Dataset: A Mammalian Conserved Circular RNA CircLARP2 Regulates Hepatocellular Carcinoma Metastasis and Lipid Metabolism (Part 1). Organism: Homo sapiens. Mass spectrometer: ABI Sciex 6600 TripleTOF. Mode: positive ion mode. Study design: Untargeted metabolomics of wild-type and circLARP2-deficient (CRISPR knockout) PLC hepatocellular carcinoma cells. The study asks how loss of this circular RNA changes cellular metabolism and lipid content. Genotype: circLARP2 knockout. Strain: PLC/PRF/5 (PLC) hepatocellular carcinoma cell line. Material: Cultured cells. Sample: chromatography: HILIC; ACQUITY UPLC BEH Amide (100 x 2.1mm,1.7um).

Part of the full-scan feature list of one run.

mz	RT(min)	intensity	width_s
818.6407	12.17	4.5e6	9
633.6356	12.17	1.7e6	9
385.2729	12.19	7.8e6	9
1571.2723	12.19	5.3e6	8
625.5177	12.19	2.9e6	9
1518.2163	12.19	2.8e6	6
1602.2839	12.19	1.7e6	3
1562.2305	12.19	1.5e6	17
831.6930	12.20	1.9e7	11
820.6172	12.20	1.0e7	23
768.5869	12.20	9.4e6	16
642.5441	12.20	3.1e6	7
632.6323	12.20	2.9e6	9
853.6764	12.20	2.8e6	9
794.6858	12.20	1.8e6	9
1588.2522	12.20	1.7e6	8
1287.8248	12.20	1.7e6	5
1586.2405	12.20	1.6e6	9
1544.2350	12.22	1.1e7	7
764.6376	12.22	3.7e6	5
1570.2494	12.22	3.3e6	9
735.5292	12.22	2.2e6	6
830.6048	12.22	1.7e6	6
742.5730	12.23	1.7e7	7
734.5667	12.23	4.5e6	44
1574.2446	12.23	3.8e6	8
1600.2600	12.23	2.5e6	8
805.6782	12.23	2.4e6	7
850.6270	12.24	4.7e6	9
1548.2461	12.24	2.1e6	6
1603.2816	12.24	2.0e6	6
563.5023	12.24	1.7e6	6
1594.2470	12.24	1.5e6	7
798.5997	12.26	7.8e6	12
810.5740	12.26	4.3e6	7
1577.2547	12.26	1.8e6	14
824.6110	12.27	1.1e7	13
1157.8025	12.27	9.2e6	6
657.5805	12.27	3.3e6	9
1220.8688	12.27	2.7e6	8
